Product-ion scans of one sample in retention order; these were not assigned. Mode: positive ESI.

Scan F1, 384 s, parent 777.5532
peak	m/z	Rel. Int.
1	502.330	1.00
2	478.328	0.84
3	575.505	0.39
4	649.417	0.35
5	758.570	0.24
6	737.447	0.24
7	184.072	0.15
8	637.424	0.14
9	664.266	0.12
10	503.341	0.11

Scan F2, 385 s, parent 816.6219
peak	m/z	Rel. Int.
1	758.567	1.00
2	816.610	0.29
3	184.073	0.15
4	808.584	0.05

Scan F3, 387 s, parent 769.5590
peak	m/z	Rel. Int.
1	758.568	1.00
2	184.072	0.27
3	580.537	0.16
4	721.479	0.15
5	628.528	0.13
6	597.483	0.12
7	759.572	0.10

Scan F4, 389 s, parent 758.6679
peak	m/z	Rel. Int.
1	184.072	1.00
2	756.142	0.12
3	125.000	0.10
4	496.338	0.06
5	184.961	0.05
6	86.098	0.04

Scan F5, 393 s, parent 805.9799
peak	m/z	Rel. Int.
1	184.073	1.00
2	785.588	0.65
3	784.585	0.53
4	747.489	0.39
5	623.500	0.36
6	786.591	0.31
7	601.517	0.06

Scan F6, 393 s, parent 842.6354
peak	m/z	Rel. Int.
1	784.584	1.00
2	842.633	0.25
3	184.073	0.12

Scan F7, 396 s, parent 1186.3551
peak	m/z	Rel. Int.
1	1186.344	1.00
2	806.562	0.73
3	784.583	0.72
4	758.572	0.35
5	780.555	0.32
6	785.580	0.30
7	808.586	0.28
8	830.562	0.23
9	804.548	0.19
10	184.073	0.16

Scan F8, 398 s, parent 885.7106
peak	m/z	Rel. Int.
1	784.579	1.00
2	785.589	0.29
3	184.073	0.13
4	786.591	0.07

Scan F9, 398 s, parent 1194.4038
peak	m/z	Rel. Int.
1	784.581	1.00
2	785.585	0.96
3	786.591	0.25
4	184.074	0.09
5	808.585	0.05

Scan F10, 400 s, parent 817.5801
peak	m/z	Rel. Int.
1	817.592	1.00
2	759.568	0.24
3	184.073	0.16
4	808.584	0.04
5	809.590	0.03
6	758.563	0.02
7	185.076	0.02

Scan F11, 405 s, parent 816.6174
peak	m/z	Rel. Int.
1	758.566	1.00
2	184.073	0.59
3	757.512	0.10
4	756.546	0.06

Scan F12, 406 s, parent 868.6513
peak	m/z	Rel. Int.
1	810.598	1.00
2	868.650	0.23
3	184.072	0.11
4	768.586	0.09

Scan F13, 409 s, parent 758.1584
peak	m/z	Rel. Int.
1	184.073	1.00
2	185.075	0.05

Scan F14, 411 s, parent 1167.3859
peak	m/z	Rel. Int.
1	760.585	1.00
2	761.588	0.44
3	794.606	0.31
4	780.586	0.30
5	762.597	0.27
6	184.074	0.27
7	782.563	0.23
8	811.605	0.19
9	745.589	0.14
10	796.600	0.14

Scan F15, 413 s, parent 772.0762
peak	m/z	Rel. Int.
1	760.582	1.00
2	184.073	0.98
3	761.584	0.94
4	772.070	0.25
5	723.491	0.15
6	599.496	0.11
7	724.493	0.11
8	600.500	0.08
9	185.076	0.07
10	762.580	0.05

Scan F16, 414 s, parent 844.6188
peak	m/z	Rel. Int.
1	844.618	1.00
2	761.585	0.46
3	184.073	0.22
4	786.598	0.20
5	760.585	0.07
6	836.601	0.06
7	835.601	0.05
8	834.598	0.02

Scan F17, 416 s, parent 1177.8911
peak	m/z	Rel. Int.
1	760.583	1.00
2	810.591	0.51
3	761.587	0.40
4	782.569	0.39
5	834.600	0.39
6	786.602	0.38
7	833.584	0.33
8	783.562	0.30
9	784.589	0.29
10	184.072	0.27

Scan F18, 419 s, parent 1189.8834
peak	m/z	Rel. Int.
1	810.594	1.00
2	1189.868	0.79
3	786.598	0.50
4	808.584	0.47
5	787.600	0.35
6	832.580	0.34
7	760.581	0.33
8	811.602	0.32
9	833.585	0.32
10	782.564	0.32

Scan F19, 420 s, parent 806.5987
peak	m/z	Rel. Int.
1	786.599	1.00
2	184.073	0.55

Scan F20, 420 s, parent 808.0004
peak	m/z	Rel. Int.
1	787.603	1.00
2	184.073	0.79
3	786.599	0.71
4	788.604	0.42
5	749.511	0.26
6	625.516	0.17
7	185.076	0.08
8	603.530	0.06

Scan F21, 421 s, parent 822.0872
peak	m/z	Rel. Int.
1	184.072	1.00
2	811.595	0.48
3	810.601	0.40
4	822.081	0.31
5	808.590	0.20
6	786.604	0.14
7	649.514	0.14
8	185.075	0.11
9	812.602	0.11
10	749.510	0.09

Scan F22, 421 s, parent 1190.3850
peak	m/z	Rel. Int.
1	808.582	1.00
2	786.598	0.79
3	1190.381	0.39
4	787.602	0.10
5	809.584	0.10
6	184.072	0.07
7	749.509	0.06

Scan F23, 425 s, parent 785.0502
peak	m/z	Rel. Int.
1	184.073	1.00
2	782.559	0.13
3	185.076	0.07
4	761.585	0.07
5	760.588	0.06

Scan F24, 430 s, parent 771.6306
peak	m/z	Rel. Int.
1	771.627	1.00
2	184.073	0.28
3	630.553	0.12

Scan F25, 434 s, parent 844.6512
peak	m/z	Rel. Int.
1	786.600	1.00
2	184.073	0.18

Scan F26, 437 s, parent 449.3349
peak	m/z	Rel. Int.
1	449.338	1.00
2	59.063	0.40
3	59.073	0.08
4	59.086	0.04

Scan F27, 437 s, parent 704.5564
peak	m/z	Rel. Int.
1	704.564	1.00
2	563.539	0.63
3	184.073	0.15
4	185.075	0.03

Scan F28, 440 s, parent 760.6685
peak	m/z	Rel. Int.
1	184.072	1.00
2	185.076	0.29
3	742.627	0.08
4	125.000	0.04

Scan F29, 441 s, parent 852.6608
peak	m/z	Rel. Int.
1	794.605	1.00
2	184.072	0.14

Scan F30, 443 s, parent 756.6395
peak	m/z	Rel. Int.
1	738.623	1.00
2	615.562	0.50
3	576.571	0.43
4	236.236	0.12
5	264.267	0.11
6	184.073	0.11
7	558.562	0.11
8	614.556	0.07
9	594.582	0.07
10	613.548	0.05

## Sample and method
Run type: pooled QC
Method: positive mode
Data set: Metabolomics Workbench ST000673 - GNPS - Lipidomics in (SIDS) Sudden Infant Death Syndrome
Tags: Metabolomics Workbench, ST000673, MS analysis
